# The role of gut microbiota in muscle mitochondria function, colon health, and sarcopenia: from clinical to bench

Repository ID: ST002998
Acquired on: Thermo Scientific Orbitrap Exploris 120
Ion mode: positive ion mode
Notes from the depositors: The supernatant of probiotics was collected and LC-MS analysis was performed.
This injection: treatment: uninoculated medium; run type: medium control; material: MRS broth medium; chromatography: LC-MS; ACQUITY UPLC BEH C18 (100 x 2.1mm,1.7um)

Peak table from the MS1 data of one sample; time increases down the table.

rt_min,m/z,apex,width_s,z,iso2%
3.66,549.3,8.7e5,4,-,-
3.66,469.2,8.2e5,5,1,-
3.66,546.8,7.9e5,3,-,-
3.66,1070.5,7.4e5,4,1,-
3.66,326.2,6.9e5,4,-,-
3.66,718.4,6.5e5,3,-,-
3.66,506.3,6.5e5,6,-,-
3.66,383.2,5.9e5,4,-,-
3.66,673.3,5.7e5,3,1,-
3.67,455.2,2.6e6,3,-,-
3.67,253.1,2.1e6,3,-,-
3.67,264.1,2.0e6,7,-,-
3.67,304.1,1.9e6,5,-,-
3.67,488.3,1.9e6,3,-,-
3.67,286.1,1.6e6,3,-,-
3.67,573.1,1.5e6,3,1,-
3.67,740.3,9.4e5,3,-,-
3.68,86.1,6.5e6,3,-,-
3.68,345.2,2.5e6,3,-,-
3.68,550.1,2.5e6,3,1,-
3.68,88.0,2.2e6,3,-,-
3.68,175.1,1.9e6,4,-,-
3.68,235.1,1.5e6,3,-,-
3.68,414.3,1.4e6,4,-,-
3.68,241.1,1.2e6,4,-,-
3.68,155.0,1.2e6,3,-,-
3.68,679.4,1.1e6,4,1,-
3.68,734.3,1.1e6,5,-,-
3.68,177.0,9.0e5,4,-,-
3.68,664.3,8.6e5,3,1,-
3.68,454.3,7.1e5,3,-,-
3.68,839.4,6.0e5,4,1,-
3.68,572.1,5.5e5,4,-,-
3.69,110.1,4.6e6,5,1,-
3.69,600.2,3.5e6,3,1,-
3.69,578.3,3.2e6,6,-,-
3.69,409.2,2.6e6,4,-,-
3.69,642.3,2.2e6,3,1,13
3.69,472.2,1.9e6,4,1,-
3.69,269.1,1.5e6,3,-,-
3.69,178.1,1.3e6,9,-,-
3.69,410.2,1.2e6,3,1,-
3.69,712.4,8.9e5,4,-,-
3.69,583.2,8.7e5,6,-,-
3.69,176.1,7.8e5,5,-,-
3.69,564.2,7.1e5,4,-,-
3.69,616.2,6.4e5,4,1,-
3.69,778.4,5.8e5,5,-,-
3.70,375.2,4.8e6,4,1,-
3.70,331.1,4.2e6,3,-,-
3.70,182.1,4.1e6,3,1,-
3.70,187.1,2.9e6,4,1,-
3.70,622.3,2.7e6,4,1,-
3.70,622.8,1.9e6,4,1,-
3.70,542.3,1.8e6,4,-,-
3.70,633.3,1.7e6,5,1,-
3.70,389.2,1.6e6,3,1,-
3.70,338.2,1.4e6,4,-,-
3.70,267.1,1.3e6,4,-,-
3.70,189.1,1.2e6,3,-,-
3.70,633.8,1.0e6,5,-,-
3.70,476.2,8.2e5,3,-,-
3.70,691.3,7.6e5,5,1,-
3.70,337.1,6.8e5,3,-,-
3.70,347.1,6.2e5,4,-,-
3.71,168.1,4.9e6,3,1,14
3.71,545.2,3.9e6,3,1,-
3.71,507.2,3.5e6,3,1,-
3.71,417.2,1.8e6,4,-,-
3.71,259.1,1.6e6,3,-,-
3.71,648.3,1.3e6,3,1,-
3.71,357.2,1.2e6,3,-,-
3.71,596.3,1.0e6,5,-,-
3.71,523.2,8.3e5,3,-,-
3.71,738.3,7.6e5,3,1,-
3.71,527.3,7.2e5,3,-,-
3.71,196.1,6.0e5,4,-,-
3.71,220.1,5.2e5,3,-,-
3.72,146.1,6.4e6,3,-,-
3.72,243.1,6.2e6,5,1,-
3.72,485.2,3.7e6,3,-,-
3.72,231.1,3.6e6,4,1,-
3.72,813.4,3.3e6,3,1,-
3.72,301.1,2.5e6,4,-,-
3.72,218.1,2.4e6,3,-,-
3.72,344.2,2.2e6,7,-,-
3.72,398.2,1.7e6,5,1,-
3.72,626.3,1.3e6,3,1,-
3.72,835.4,1.0e6,3,1,-
3.72,661.3,9.5e5,3,1,-
3.72,396.2,7.5e5,4,-,-
3.72,401.2,6.9e5,3,-,-
3.72,286.2,6.1e5,4,-,-
3.73,233.1,8.0e6,3,-,-
3.73,570.3,5.4e6,4,1,8
3.73,592.3,4.3e6,3,1,-
3.73,491.2,3.2e6,3,1,-
3.73,613.1,2.0e6,3,-,-
3.73,112.1,1.7e6,5,-,-
3.73,327.2,1.1e6,4,-,-
3.73,608.2,8.8e5,3,1,-
3.73,513.2,8.1e5,3,-,-
3.73,190.1,7.8e5,5,-,-
3.73,372.2,5.9e5,4,-,-
3.74,450.3,7.5e6,3,1,4
3.74,388.2,4.5e6,3,-,-
3.74,282.1,3.9e6,7,-,-
3.74,173.1,3.8e6,3,1,-
3.74,227.1,1.7e6,3,-,-
3.74,339.1,1.2e6,7,-,-
3.74,509.3,1.0e6,4,-,-
3.74,519.2,1.0e6,3,1,-
3.74,402.3,7.9e5,5,-,-
3.74,419.2,7.8e5,4,-,-
3.74,817.4,6.2e5,5,1,-
3.74,214.6,5.9e5,5,-,-
3.74,701.3,5.4e5,4,-,-
3.74,605.3,5.4e5,4,-,-
3.76,847.4,1.4e6,3,1,-
3.76,288.1,1.1e6,3,-,-
3.76,432.2,9.0e5,5,-,-
3.76,710.3,8.9e5,5,-,-
3.76,503.3,7.5e5,3,1,-
3.76,380.2,7.4e5,9,-,-
3.76,940.4,5.7e5,5,-,-
3.76,445.2,5.7e5,5,-,-
3.77,869.4,7.3e6,3,1,11
3.77,328.1,5.5e6,9,1,16
3.77,215.1,2.6e6,3,-,-
3.77,590.1,2.6e6,3,-,-
3.77,578.3,2.3e6,3,-,-
3.77,447.2,2.2e6,3,-,-
3.77,556.3,1.9e6,3,1,-
3.77,864.4,1.5e6,3,1,-
3.77,522.2,1.3e6,3,-,-
3.77,885.3,1.0e6,3,-,-
3.77,474.2,9.9e5,4,-,-
3.77,630.3,8.2e5,4,1,-
3.77,654.4,7.6e5,3,1,-
3.77,484.2,5.9e5,5,-,-
3.78,624.2,7.1e6,4,1,-
3.78,602.3,4.8e6,3,1,-
3.78,441.2,2.6e6,3,-,-
3.78,640.2,1.1e6,3,1,-
3.78,321.1,9.8e5,4,-,-
3.78,371.2,8.1e5,3,-,-
3.78,101.1,7.1e5,3,-,-
3.78,552.2,6.5e5,3,-,-
3.78,819.9,6.3e5,3,-,-
3.79,118.1,3.4e6,7,-,-
3.79,675.4,1.1e6,3,1,-
3.79,350.1,9.4e5,6,1,-
3.79,1007.5,5.8e5,4,1,-
3.80,296.1,4.8e6,3,1,13
3.80,104.1,4.3e6,3,-,-
3.80,537.2,3.4e6,4,1,-
3.80,284.1,2.0e6,3,-,-
3.80,615.3,1.4e6,3,-,-
3.80,369.1,1.1e6,3,-,-
3.80,601.3,1.1e6,3,-,-
3.80,362.1,1.1e6,5,-,-
3.80,184.1,9.3e5,3,-,-
3.80,125.0,8.9e5,3,-,-
3.80,334.2,7.1e5,7,-,-
3.80,607.2,6.9e5,3,-,-
3.80,475.2,6.6e5,3,-,-
3.80,72.1,6.3e5,40,-,-
3.81,471.2,4.2e6,3,-,-
3.81,358.2,3.7e6,3,1,-
3.81,679.3,7.9e5,3,-,-
3.81,695.4,7.6e5,5,1,-
3.81,686.3,5.9e5,3,-,-
3.82,499.3,6.0e6,3,1,-
3.82,189.1,4.7e6,3,-,-
3.82,543.3,4.5e6,3,1,-
3.82,176.1,3.3e6,3,-,-
3.82,317.2,2.3e6,6,-,-
3.82,159.1,1.9e6,3,-,-
3.82,789.3,1.5e6,3,1,-
3.82,620.3,1.3e6,5,-,-
3.82,635.3,1.3e6,3,1,-
3.82,403.2,9.4e5,3,-,-
3.82,613.3,8.4e5,7,-,-
3.82,444.3,8.1e5,7,-,-
3.83,347.2,4.1e6,4,-,-
3.83,767.4,3.8e6,4,1,11
3.83,436.2,2.9e6,4,-,-
3.83,570.3,2.1e6,3,1,-
3.83,488.2,1.5e6,3,1,-
3.83,361.2,1.3e6,7,-,-
3.83,384.2,1.2e6,3,-,-
3.83,843.4,9.8e5,5,1,-
3.83,302.1,9.1e5,3,-,-
3.83,385.1,7.1e5,6,-,-
3.83,548.2,6.9e5,3,-,-
3.83,681.3,5.9e5,5,-,-
3.84,216.1,7.7e6,3,1,-
3.84,175.1,7.0e6,3,-,-
3.84,270.2,6.5e6,5,-,-
3.84,804.4,3.2e6,3,1,-
